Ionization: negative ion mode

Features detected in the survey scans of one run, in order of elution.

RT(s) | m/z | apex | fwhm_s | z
1065 | 1077.805 | 4.6e1 | 4 | 1
1065 | 1295.941 | 3.8e1 | 6 | -
1065 | 1066.728 | 3.4e1 | 3 | -
1065 | 1234.825 | 3.3e1 | 4 | -
1065 | 1014.801 | 2.9e1 | 4 | -
1065 | 714.517 | 2.6e1 | 5 | -
1066 | 806.630 | 6.7e1 | 13 | -
1066 | 1131.850 | 6.5e1 | 12 | -
1066 | 873.675 | 5.3e1 | 4 | -
1066 | 627.454 | 4.1e1 | 2 | -
1066 | 931.682 | 3.5e1 | 4 | -
1066 | 1062.813 | 3.1e1 | 10 | -
1066 | 1006.771 | 2.8e1 | 8 | -
1066 | 125.934 | 2.6e1 | 4 | -
1066 | 672.524 | 2.3e1 | 5 | -
1067 | 1065.793 | 6.3e1 | 4 | -
1067 | 437.348 | 5.9e1 | 3 | -
1067 | 1085.821 | 3.6e1 | 5 | -
1067 | 923.722 | 3.5e1 | 4 | -
1067 | 1094.868 | 3.4e1 | 5 | -
1067 | 703.510 | 3.3e1 | 4 | -
1067 | 1160.837 | 2.9e1 | 5 | -
1067 | 929.685 | 6.9e1 | 6 | -
1067 | 807.626 | 3.8e1 | 3 | -
1067 | 996.785 | 2.8e1 | 3 | -
1068 | 1011.803 | 7.0e1 | 12 | -
1070 | 567.730 | 6.8e1 | 4 | -
1072 | 761.574 | 5.7e1 | 4 | -
1072 | 129.885 | 3.2e1 | 3 | -
1072 | 138.911 | 3.1e1 | 8 | -
1073 | 207.838 | 6.3e1 | 4 | -
1073 | 163.851 | 6.3e1 | 3 | -
1073 | 161.855 | 4.3e1 | 3 | -
1073 | 517.674 | 3.0e1 | 4 | -
1074 | 157.868 | 6.4e1 | 2 | -
1074 | 550.654 | 3.2e1 | 4 | -
1074 | 688.582 | 2.5e1 | 3 | -
1074 | 433.722 | 2.3e1 | 3 | -
1074 | 103.924 | 6.6e1 | 11 | -
1074 | 527.693 | 4.7e1 | 3 | -
